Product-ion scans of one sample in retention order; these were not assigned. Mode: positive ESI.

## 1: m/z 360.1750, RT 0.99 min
strong (>30%): 163.0742 105.0338
medium (5-30%): 226.0746 185.1697 164.0782 106.0366
weak (<5%): 270.0838 213.0172 186.9079 163.0224

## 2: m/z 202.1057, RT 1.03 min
strong (>30%): 188.0694
medium (5-30%): 159.0916 146.0599 144.0775 143.0711 132.0794 130.0632 118.0644 117.0577 115.0556

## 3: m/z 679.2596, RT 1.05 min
strong (>30%): 365.1365 337.1038
medium (5-30%): 366.1391 339.1099 338.1104
weak (<5%): 619.0529 455.4436 414.9337 367.1377 206.1100

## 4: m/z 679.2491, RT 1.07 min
strong (>30%): 365.1337 337.1045
medium (5-30%): 366.1382 338.1076 335.2279 308.1827 225.1101 205.1009
weak (<5%): 432.8905 431.0848

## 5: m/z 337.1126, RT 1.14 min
strong (>30%): 188.0696 132.0802
medium (5-30%): 335.2317 335.1771 205.1024 170.0649 159.0890 146.0617 122.0780 116.0605

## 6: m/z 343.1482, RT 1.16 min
strong (>30%): 163.0739 105.0333
medium (5-30%): 272.8091 164.0781 157.0888
weak (<5%): 272.1658 239.0806 229.0497 211.0614 207.0645

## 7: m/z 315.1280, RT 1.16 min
strong (>30%): 149.0592 105.0326
medium (5-30%): 244.0804 241.1323 235.0979 222.0600 177.0922 163.0757 150.0648 121.0281

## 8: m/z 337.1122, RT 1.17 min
strong (>30%): 236.0439 206.0975 205.0936 188.0700 146.0612 144.0822 118.0668
medium (5-30%): 294.2879 272.1199 168.9596

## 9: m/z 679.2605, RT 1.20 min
strong (>30%): 366.1397 365.1349 337.1017
medium (5-30%): 516.0536 457.0597 367.1402 365.9580 338.1026 322.9800 136.1351

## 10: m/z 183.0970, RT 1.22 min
strong (>30%): 183.0986
medium (5-30%): 181.0824 165.0925 159.9709 141.9598 139.0748 125.0588 123.0434 99.9653 97.9686

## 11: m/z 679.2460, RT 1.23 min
strong (>30%): 365.1339 337.1020
medium (5-30%): 502.0941 367.1398 366.1381 339.2438 338.1049 277.0846 188.0675 123.0398

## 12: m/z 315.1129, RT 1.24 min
strong (>30%): 149.0593 105.0333
medium (5-30%): 267.1901 183.0979 157.0811 150.0623
weak (<5%): 281.1035 184.0971 155.9698 132.1013

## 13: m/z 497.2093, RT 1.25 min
strong (>30%): 338.1028 337.1037
medium (5-30%): 486.8817 430.5233 365.1347 360.1165 337.1487 283.0253 257.0353 237.0895

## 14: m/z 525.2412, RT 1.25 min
strong (>30%): 366.1367 365.1341
medium (5-30%): 394.8012 364.1135 348.1113 338.1037 337.1011 319.0863 299.1335 294.9907

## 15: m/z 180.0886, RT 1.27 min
strong (>30%): 180.0873 171.0849 143.1064 141.9580
medium (5-30%): 166.0560 161.0567 161.0180 144.1051 119.0458 97.9677

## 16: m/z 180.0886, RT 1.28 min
strong (>30%): 180.0890 144.1083 143.1062
medium (5-30%): 178.0577 165.0925 159.9688 144.0431 141.9551 118.0457 113.9614

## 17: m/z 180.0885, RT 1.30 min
strong (>30%): 180.0877 171.0832 143.1052
medium (5-30%): 163.1136 144.1087 139.9682 139.0383 127.0534 125.0938 107.0867

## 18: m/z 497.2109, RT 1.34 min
strong (>30%): 338.1046 337.1028
medium (5-30%): 355.1125 348.7571 341.0992 339.1137 217.0754 199.0585 183.0975 139.0735

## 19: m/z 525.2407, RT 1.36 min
strong (>30%): 366.1392 365.1353
medium (5-30%): 425.0543 367.1339 337.1059 280.1143 265.0689 239.2588 225.0563
weak (<5%): 113.0347

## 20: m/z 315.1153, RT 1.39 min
strong (>30%): 149.0593
medium (5-30%): 157.0815 150.0620 106.0373 105.0328
weak (<5%): 262.1124 231.0279 195.9461 183.0976 137.0227

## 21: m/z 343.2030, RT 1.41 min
strong (>30%): 183.0982 163.0750
medium (5-30%): 184.1014 164.0784 105.0323
weak (<5%): 181.0848 172.1010 165.0858 155.1070 106.0389

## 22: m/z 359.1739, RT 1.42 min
strong (>30%): 163.0748 105.0334
medium (5-30%): 197.0775 183.0982 164.0791 163.1024 150.9824
weak (<5%): 200.0894 199.0911 199.0572

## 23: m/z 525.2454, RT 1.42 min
strong (>30%): 365.1351
medium (5-30%): 437.1283 369.1215 367.1371 366.1353 337.1023 199.0698 125.0926 106.0381 105.0352

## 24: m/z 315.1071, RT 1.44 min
strong (>30%): 149.0602 105.0326
medium (5-30%): 211.0949 180.0903 177.0869 157.0841 151.0680 150.0591 122.1000 106.0381

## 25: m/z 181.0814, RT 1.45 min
strong (>30%): 181.0835 171.0848 165.0877 144.1076 141.9598 123.0415 97.9669
medium (5-30%): 159.9704 137.0707 127.0467

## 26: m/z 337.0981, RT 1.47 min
strong (>30%): 183.0992 181.0843 179.0873 179.0644
medium (5-30%): 269.0815 223.1013 206.0933 155.0380 139.9165 123.0795

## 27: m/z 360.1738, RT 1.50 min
strong (>30%): 163.0742 105.0335
medium (5-30%): 315.1530 231.0972 215.0619 199.0886 199.0585 181.0508 179.0713 164.0784

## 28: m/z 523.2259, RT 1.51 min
strong (>30%): 366.1342 365.1353
medium (5-30%): 501.5597 402.6618 375.0503 366.1861 364.1308 337.0960 225.2204 131.0705

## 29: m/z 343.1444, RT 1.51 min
strong (>30%): 183.0980 163.0747 105.0327
medium (5-30%): 267.1316 215.0573 184.1021 181.0824 173.0490 164.0797 106.0325

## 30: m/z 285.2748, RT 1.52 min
strong (>30%): 285.2779
medium (5-30%): 283.2639 283.1519 283.1128 278.1414 261.0673 249.0690 248.1505 143.1045 139.0384

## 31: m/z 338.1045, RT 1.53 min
strong (>30%): 338.1071 183.1001 181.0823
medium (5-30%): 280.1177 271.1074 261.0705 258.1043 257.0832 182.0858 179.0684

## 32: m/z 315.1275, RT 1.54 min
strong (>30%): 149.0587
medium (5-30%): 236.0836 150.0636 141.0897 105.0330
weak (<5%): 241.0335 181.0830 138.0626 121.9770 105.0760

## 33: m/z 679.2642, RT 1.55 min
strong (>30%): 365.1345 337.1041
medium (5-30%): 635.2400 420.0564 369.1177 366.1363 338.1043 229.0678 152.0176 140.0742

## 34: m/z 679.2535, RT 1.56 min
strong (>30%): 366.1393 365.1357 337.1035
medium (5-30%): 367.1363 339.1089 338.1099 335.1807 270.9635
weak (<5%): 461.0617 233.0691

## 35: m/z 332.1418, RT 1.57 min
strong (>30%): 149.0594 105.0321
medium (5-30%): 315.0439 239.0807 170.0935 169.0579 163.0047 159.1022 150.0615 115.0561

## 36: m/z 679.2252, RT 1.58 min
strong (>30%): 365.1347 337.1034
medium (5-30%): 462.5142 429.1593 366.1384 338.1063
weak (<5%): 622.5911 367.1435 279.1006 267.0927

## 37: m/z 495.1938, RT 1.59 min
strong (>30%): 337.1033
medium (5-30%): 475.1616 412.0434 379.0848 367.1647 338.1015 325.0737 319.2322 301.0211 227.0562

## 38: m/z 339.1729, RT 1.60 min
strong (>30%): 337.1041 181.0828
medium (5-30%): 237.0375 196.0602 183.0985
weak (<5%): 247.0180 236.1629 173.0752 98.9719 97.0646

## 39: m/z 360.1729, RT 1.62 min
strong (>30%): 164.0761 163.0742
medium (5-30%): 280.0877 223.0743 199.0592 186.1068 181.0871 165.0758 143.1045 105.0340

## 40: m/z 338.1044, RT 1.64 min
strong (>30%): 338.1059 181.0829
medium (5-30%): 281.0836 277.1576 257.0005 233.0843 210.0937 185.0480 143.1046 107.0868

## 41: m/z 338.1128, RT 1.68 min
strong (>30%): 247.0995 181.0832
medium (5-30%): 290.9891 275.0928 271.2090 229.0227 183.0981 182.0904 179.0688 163.0275

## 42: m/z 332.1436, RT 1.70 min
strong (>30%): 149.0591
medium (5-30%): 261.0352 150.0626 106.0381 105.0338
weak (<5%): 295.1036 273.1013 161.0963 151.0671 130.9977

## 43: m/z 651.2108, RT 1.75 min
strong (>30%): 337.1039
medium (5-30%): 552.0270 495.0532 493.1131 476.0758 366.1374 365.1252 339.1089 338.1048 260.9803

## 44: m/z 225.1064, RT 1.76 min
strong (>30%): 225.1091
medium (5-30%): 223.0909 207.1302 205.0467 183.1040 180.0437 166.0571 129.0909 105.0308 98.9521

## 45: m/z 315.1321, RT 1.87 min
strong (>30%): 149.0584 105.0331
medium (5-30%): 313.1568 216.1187 215.0270 200.9819 177.1292 177.0842 150.0621 118.0869

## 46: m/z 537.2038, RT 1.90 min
strong (>30%): 338.1070 337.1042
medium (5-30%): 459.0747 440.1517 434.2114 365.1348 337.0507 225.1083 224.0942 223.0966

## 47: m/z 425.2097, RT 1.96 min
strong (>30%): 291.0855 225.1090 223.0935 139.0378 123.0421
medium (5-30%): 292.0893 227.0853 226.1105 224.0979 147.0418

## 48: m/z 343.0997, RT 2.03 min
strong (>30%): 181.0484 163.0749 105.0327
medium (5-30%): 325.0879 234.0839 199.0578 193.0497 182.0538 165.0824 164.0766

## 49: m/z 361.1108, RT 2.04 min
strong (>30%): 181.0473 164.0759 163.0750 105.0327
medium (5-30%): 343.1014 325.0897 303.0008 199.0598 183.0536 182.0533

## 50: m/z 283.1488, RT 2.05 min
strong (>30%): 283.1506
medium (5-30%): 281.1378 262.0801 240.0714 225.1118 184.7803 163.0782 151.0411 147.0846 145.1045

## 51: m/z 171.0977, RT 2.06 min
strong (>30%): 171.0986
medium (5-30%): 169.0491 151.0370 142.0599 141.0539 126.0305 125.0580 111.0069 109.0282
weak (<5%): 151.0730

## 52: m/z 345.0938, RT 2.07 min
strong (>30%): 163.0747 105.0324
medium (5-30%): 345.0952 327.0889 193.0506 181.0486 171.0966 166.0572 164.0787 123.0426

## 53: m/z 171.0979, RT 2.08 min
strong (>30%): 171.0988
medium (5-30%): 169.0473 141.0532
weak (<5%): 153.0942 139.0361 126.0284 111.0454 111.0067 109.0275 93.0335

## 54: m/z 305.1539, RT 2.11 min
strong (>30%): 305.1560 137.0593
medium (5-30%): 138.0614 122.0348 94.0404
weak (<5%): 273.1088 241.0861 153.0667 152.0632 123.0421

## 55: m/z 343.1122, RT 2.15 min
strong (>30%): 163.0743 105.0332
medium (5-30%): 343.1074 199.0626 185.0814 181.0488 171.0973 164.0771 125.0581 107.0443

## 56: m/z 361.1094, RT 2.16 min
strong (>30%): 181.0485 163.0746 105.0335
medium (5-30%): 343.1051 325.0901 208.0945 185.0802 164.0771 155.0676 123.0467

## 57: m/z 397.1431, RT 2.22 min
strong (>30%): 209.0781
medium (5-30%): 397.1404 345.1371 210.0840 209.1104 168.0690 167.0709
weak (<5%): 227.0897 183.0680 123.0794

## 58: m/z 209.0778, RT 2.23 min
strong (>30%): 209.0779
medium (5-30%): 207.1353 194.0580 189.1006 178.0596 166.0625 162.0640 149.0583 138.0554 137.0946

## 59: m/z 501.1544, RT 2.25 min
strong (>30%): 501.1557
weak (<5%): 498.1577 498.1012 457.1546 365.1327 283.1487 187.0844 185.0821 149.0585 135.0815

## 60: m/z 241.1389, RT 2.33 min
strong (>30%): 241.1401 197.1274
medium (5-30%): 239.1218 239.0850 207.1356 207.0970 205.0865 183.0938 132.1022 105.0324

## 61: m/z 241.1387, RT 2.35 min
strong (>30%): 241.1396
medium (5-30%): 225.1420 197.1282 189.1289 184.1269 183.0970 163.1113 163.0741 132.1000 109.0641

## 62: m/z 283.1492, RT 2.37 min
strong (>30%): 283.1497 281.1343
medium (5-30%): 266.1471 265.1455 259.0273 241.0126 225.0437 171.1140 135.0798 113.0644

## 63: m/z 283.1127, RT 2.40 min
strong (>30%): 283.1145 281.1358
medium (5-30%): 209.1149 105.0353
weak (<5%): 265.1430 249.1452 249.1099 231.1371 151.0721 125.0601

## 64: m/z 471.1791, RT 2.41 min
strong (>30%): 471.1812
medium (5-30%): 405.0152 403.1010 283.1543 243.0848 225.0694 219.0615 209.0828 177.0525 125.0183

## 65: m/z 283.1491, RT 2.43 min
strong (>30%): 283.1513
medium (5-30%): 281.1358 281.0967 267.1203 265.1389 223.0892 220.0824 163.0706
weak (<5%): 235.0948 219.1367

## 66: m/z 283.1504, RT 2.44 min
strong (>30%): 283.1510
medium (5-30%): 281.1344 265.1413
weak (<5%): 266.1420 263.0872 249.1461 143.0688 137.0581 127.0730 125.0947

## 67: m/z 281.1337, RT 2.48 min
strong (>30%): 281.1354
medium (5-30%): 279.1223 265.1391 165.0901
weak (<5%): 251.0848 245.1001 181.0883 181.0508 151.0679 125.0259

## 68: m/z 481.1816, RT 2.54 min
strong (>30%): 315.1204 137.0584
medium (5-30%): 337.1035 327.1181 316.1247 297.1137 285.1137 265.0849 253.0831 138.0632

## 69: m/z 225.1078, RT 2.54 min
strong (>30%): 225.1083
medium (5-30%): 181.1179 165.1285 151.1120 149.0964 149.0564 147.1136 139.1112 125.0971 119.0840

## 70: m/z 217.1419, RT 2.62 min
strong (>30%): 217.1430 125.0965
medium (5-30%): 196.0866 185.1183 155.0638 154.0379 113.0964 108.0869 107.0856 97.1014

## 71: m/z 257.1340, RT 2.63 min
strong (>30%): 257.1346
medium (5-30%): 255.1191 240.1637 229.1053 223.1328 167.1031 149.0990 121.0258 111.0822 99.0807

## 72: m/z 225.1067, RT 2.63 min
strong (>30%): 225.1087 209.1532
medium (5-30%): 223.0922 209.1154 207.1357 205.1235 191.1411 127.1107 127.0748 99.0426

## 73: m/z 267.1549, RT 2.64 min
strong (>30%): 267.1561 249.1120
medium (5-30%): 265.1410 250.1147 115.0537
weak (<5%): 231.0998 189.0886 187.0750 141.0691 128.0612

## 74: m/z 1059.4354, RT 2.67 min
strong (>30%): 267.1219 249.1120
medium (5-30%): 421.1849 268.1233 251.1254 250.1158 219.1004 187.0768
weak (<5%): 825.3127 422.1860

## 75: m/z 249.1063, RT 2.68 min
strong (>30%): 231.0961 221.1187 205.0855 200.0077 187.0726 169.0990 157.0634 141.0680 128.0629 115.0557

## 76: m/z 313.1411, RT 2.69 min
strong (>30%): 279.1360 149.0596
medium (5-30%): 311.1421 237.0917 211.0788 209.1163 194.0719 151.0367 120.0793 105.0319

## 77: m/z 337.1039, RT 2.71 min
strong (>30%): 337.1038
weak (<5%): 299.0852 263.0850 261.0799 240.0989 223.0890 169.0964 149.0998 135.0238 105.0290

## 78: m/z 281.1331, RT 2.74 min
strong (>30%): 281.1357
medium (5-30%): 279.1524 265.1404 260.0787 251.1248 247.1316 207.1004 207.0673 165.0870 139.0368

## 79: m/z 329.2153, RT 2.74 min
strong (>30%): 329.2182
medium (5-30%): 327.2110 312.1925 311.1227 209.1245 207.0631 175.1161 149.0590
weak (<5%): 275.2014 155.1059

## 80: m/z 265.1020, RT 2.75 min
strong (>30%): 265.1056 207.0649
medium (5-30%): 263.1216 263.0884 249.1482 249.1095 247.1319 225.0791 210.1564 165.0900

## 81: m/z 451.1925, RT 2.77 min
strong (>30%): 421.1866 347.1493 329.1372
medium (5-30%): 348.1535 229.1065 193.0827 181.0835 175.0746 167.0693 147.0427

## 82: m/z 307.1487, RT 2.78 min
strong (>30%): 307.1507
medium (5-30%): 305.1363 289.1396 209.1161 114.0941
weak (<5%): 276.1456 239.0621 201.0072 161.0055 159.1015

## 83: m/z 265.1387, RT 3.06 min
strong (>30%): 265.1396 249.1466 209.1161 205.0854 173.0576
medium (5-30%): 229.1416 217.0845 206.0876 190.0615 115.0545

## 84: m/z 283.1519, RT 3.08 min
strong (>30%): 283.1512 107.0471
medium (5-30%): 281.1508 187.1128 183.1028 165.0875 147.0791 133.0648 125.0586 109.0632

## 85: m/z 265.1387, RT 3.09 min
strong (>30%): 265.1402
medium (5-30%): 263.1213 249.1462 209.1172 207.1357
weak (<5%): 229.1435 191.1050 145.0956 121.0988 99.0401

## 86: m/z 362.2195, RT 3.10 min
strong (>30%): 163.0745 105.0325
medium (5-30%): 360.2336 343.1562 328.2162 325.2040 325.1631 309.2022 164.0786 133.0870

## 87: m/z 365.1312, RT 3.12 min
strong (>30%): 365.1348
medium (5-30%): 363.1784
weak (<5%): 333.1066 243.1066 231.1213 208.0897 168.0726 156.0914 113.0600 95.0827

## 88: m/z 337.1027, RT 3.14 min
strong (>30%): 337.1038 335.1824 301.1631
medium (5-30%): 335.1520 302.1512 291.1548 284.1538 283.1528 227.1259 209.1135

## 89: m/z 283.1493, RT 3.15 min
strong (>30%): 283.1513
medium (5-30%): 281.1335 269.1353 267.1597 265.1380 253.0858
weak (<5%): 281.1690 231.1365 165.0672 164.0589

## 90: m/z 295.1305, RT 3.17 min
strong (>30%): 295.1332 237.0914 211.0729 133.0636
medium (5-30%): 279.1427 238.0923 199.0784 193.1211 165.0679 135.0782

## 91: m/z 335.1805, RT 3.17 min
strong (>30%): 335.1811
medium (5-30%): 326.1783 310.1226 242.1025 218.0724 183.0923 164.0825 159.1189 150.0618 149.0537

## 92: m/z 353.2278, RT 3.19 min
strong (>30%): 353.2283 351.1779
medium (5-30%): 351.2124 333.2024
weak (<5%): 336.2294 257.0768 211.0803 195.0892 181.0561 151.0386

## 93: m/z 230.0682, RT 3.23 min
strong (>30%): 230.0691 211.0953 149.0592 105.0331
medium (5-30%): 212.0971 151.0647 150.0626 106.0343
weak (<5%): 211.1305 160.9893

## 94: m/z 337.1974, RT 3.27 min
strong (>30%): 337.1935
medium (5-30%): 335.1821 291.1903 233.1537 227.1607 224.1086 208.0638 181.0854 153.0880 141.0710

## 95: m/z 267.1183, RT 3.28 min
strong (>30%): 267.1188
medium (5-30%): 265.1390 249.1460 245.0470 191.1050
weak (<5%): 250.1481 247.0840 209.1130 125.0924 109.0667

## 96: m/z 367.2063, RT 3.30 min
strong (>30%): 367.2077 365.1349 251.1259
medium (5-30%): 365.1926 349.2038 310.1680 309.1661 309.1032 265.1371 252.1295

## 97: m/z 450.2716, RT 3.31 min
strong (>30%): 450.2764 448.2129 415.1481 309.1909 251.1606 243.1521 221.1369 199.1275 177.1102 133.0846

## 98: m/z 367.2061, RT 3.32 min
strong (>30%): 367.2077 365.1351
medium (5-30%): 365.1895 349.1953 309.1641 267.1593 251.1251
weak (<5%): 293.1352 291.1537 234.1219

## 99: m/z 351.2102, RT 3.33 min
strong (>30%): 351.2130
medium (5-30%): 349.1966 349.1630 333.2022 187.1088
weak (<5%): 294.1431 293.1310 277.0940 235.0907 151.0955

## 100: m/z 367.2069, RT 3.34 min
strong (>30%): 367.2084 365.1348
medium (5-30%): 365.1936 347.1803 309.1664 291.1554 289.1499 251.1232 243.0930 195.1007

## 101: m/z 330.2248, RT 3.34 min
strong (>30%): 287.1295 277.1816 213.1094 149.0585
medium (5-30%): 313.1480 189.0889 165.0647 150.0620 109.0667 105.0316

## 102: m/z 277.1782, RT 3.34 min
strong (>30%): 241.1788 237.0900 233.1457 232.1687 226.0966 225.0940 211.0741 199.0738 118.0629 109.1007

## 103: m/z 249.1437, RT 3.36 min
strong (>30%): 249.1457
medium (5-30%): 231.0458 209.0696 206.0671 191.1005 161.1004 161.0558 159.0838 147.0845 123.0816

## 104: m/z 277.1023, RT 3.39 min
strong (>30%): 277.1031
medium (5-30%): 253.1235 247.1025 225.0087 206.0872 203.0777 193.1564 189.0422 170.9735 135.1186

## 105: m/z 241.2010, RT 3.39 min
strong (>30%): 241.2035
medium (5-30%): 239.1233 239.0928 222.1454 220.0942 207.1349 201.1116 163.0741 123.1170 119.0835

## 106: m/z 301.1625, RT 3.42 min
strong (>30%): 283.1540 227.1281 209.1153 181.1225
medium (5-30%): 284.1577 228.1338 225.1478 163.1107 135.1163 91.0522

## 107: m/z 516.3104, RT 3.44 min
strong (>30%): 516.3152
medium (5-30%): 514.2507 513.2253 494.2997 483.2581 317.1291 299.0797 265.1656 177.1087 155.0970

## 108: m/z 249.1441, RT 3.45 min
strong (>30%): 249.1455
medium (5-30%): 217.0549 181.1364 169.1223 168.1181 156.9894 125.0992 119.0838 115.0687 115.0517

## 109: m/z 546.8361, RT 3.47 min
strong (>30%): 546.8389 337.1049
medium (5-30%): 545.2076 538.8271 365.1300 338.1025 307.1856 305.1710 177.0868 133.0842

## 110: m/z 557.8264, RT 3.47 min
strong (>30%): 557.8301 555.3538
medium (5-30%): 555.8557 549.8082 547.8465 547.3387 523.2748 331.1214 133.0827 124.0784

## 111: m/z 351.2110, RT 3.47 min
strong (>30%): 351.2130
medium (5-30%): 349.1975 207.1347 182.1370 181.1318 171.0635 170.0543 167.1065 155.0360 154.1222

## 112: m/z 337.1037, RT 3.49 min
strong (>30%): 337.1036 335.1807
medium (5-30%): 335.2197 335.1437
weak (<5%): 329.0935 247.0843 221.1100 211.0603 201.1369 171.0619

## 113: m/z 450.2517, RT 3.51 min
strong (>30%): 450.2481 434.2552 433.2538 413.2926 395.2802 364.1955 250.1478 249.1461 229.0733 193.0504

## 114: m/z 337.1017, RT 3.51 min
strong (>30%): 337.1038
medium (5-30%): 335.1805 265.1274 265.0991 249.1225 167.0681 166.0572 153.0883
weak (<5%): 149.0952 117.0694

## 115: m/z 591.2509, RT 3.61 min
strong (>30%): 365.1342
medium (5-30%): 367.2025 367.1359 366.1358 365.1939 364.1797 363.1783 249.1095 107.0917 105.0683

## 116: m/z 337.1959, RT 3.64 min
strong (>30%): 337.1964 335.1811
medium (5-30%): 335.2162 319.1962 273.0911 261.1537 207.0988 197.1203 151.0751 150.0700

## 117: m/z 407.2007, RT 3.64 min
strong (>30%): 407.2001 405.2187
medium (5-30%): 405.1864 391.2431 373.1871 266.0893 251.1223 245.1399 227.1292 167.1095

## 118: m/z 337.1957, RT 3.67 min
strong (>30%): 337.1973 335.1806
medium (5-30%): 183.1018 179.0712 158.9985 153.0905 147.1158 133.0993
weak (<5%): 288.0995 250.0141

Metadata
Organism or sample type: Homo sapiens
Mass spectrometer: maXis
Preparation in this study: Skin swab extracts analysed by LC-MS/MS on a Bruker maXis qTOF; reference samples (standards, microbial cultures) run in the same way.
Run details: material: skin swab
Dataset: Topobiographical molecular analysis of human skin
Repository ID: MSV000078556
